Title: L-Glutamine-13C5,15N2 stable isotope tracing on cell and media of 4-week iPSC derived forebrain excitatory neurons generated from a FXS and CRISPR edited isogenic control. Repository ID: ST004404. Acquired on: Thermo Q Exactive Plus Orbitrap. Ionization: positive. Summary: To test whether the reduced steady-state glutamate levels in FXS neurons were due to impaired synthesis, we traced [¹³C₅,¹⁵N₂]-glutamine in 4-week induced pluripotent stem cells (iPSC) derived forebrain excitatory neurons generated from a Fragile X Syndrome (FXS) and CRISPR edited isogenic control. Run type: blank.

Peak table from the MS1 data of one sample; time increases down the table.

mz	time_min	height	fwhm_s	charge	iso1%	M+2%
105.070	11.76	4.6e4	28	-	-	-
110.097	11.76	4.6e4	28	-	-	-
185.128	11.76	4.5e4	51	-	-	-
151.035	11.76	4.3e4	38	-	-	-
105.103	11.79	4.7e4	31	-	-	-
89.060	11.79	4.4e4	9	-	-	-
212.106	11.81	5.6e4	19	-	-	-
254.175	11.81	5.4e4	44	-	-	-
88.079	11.81	5.0e4	17	-	-	-
212.165	11.81	4.8e4	33	-	-	-
113.112	11.81	4.7e4	46	-	-	-
234.148	11.81	4.4e4	15	-	-	-
126.103	11.81	4.3e4	15	-	-	-
113.060	11.81	3.7e4	23	-	-	-
250.892	11.83	3.5e4	19	-	-	-
188.107	11.83	3.3e4	9	-	-	-
353.192	11.86	3.4e5	30	1	23	-
157.170	11.86	1.1e5	71	-	-	-
170.097	11.86	5.9e4	41	-	-	-
183.975	11.86	3.9e4	29	-	-	-
203.184	11.86	3.8e4	13	-	-	-
97.065	11.86	3.6e4	9	-	-	-
181.031	11.88	8.5e4	88	-	-	-
300.645	11.88	5.8e4	42	-	-	-
388.181	11.88	5.8e4	12	-	-	-
274.910	11.88	5.5e4	38	-	-	-
212.128	11.88	4.5e4	23	-	-	-
174.149	11.88	3.9e4	6	-	-	-
218.984	11.88	3.8e4	13	-	-	-
226.936	11.91	1.2e5	70	-	-	-
195.974	11.91	7.0e4	68	-	-	-
182.118	11.91	5.2e4	90	-	-	-
292.908	11.91	4.7e4	26	-	-	-
374.903	11.91	4.6e4	52	-	-	-
150.027	11.91	4.5e4	9	-	-	-
205.086	11.91	4.3e4	23	-	-	-
184.920	11.91	3.4e4	13	-	-	-
284.079	11.93	7.2e4	10	-	-	-
206.067	11.93	6.0e4	129	-	-	-
88.073	11.93	4.9e4	62	-	-	-
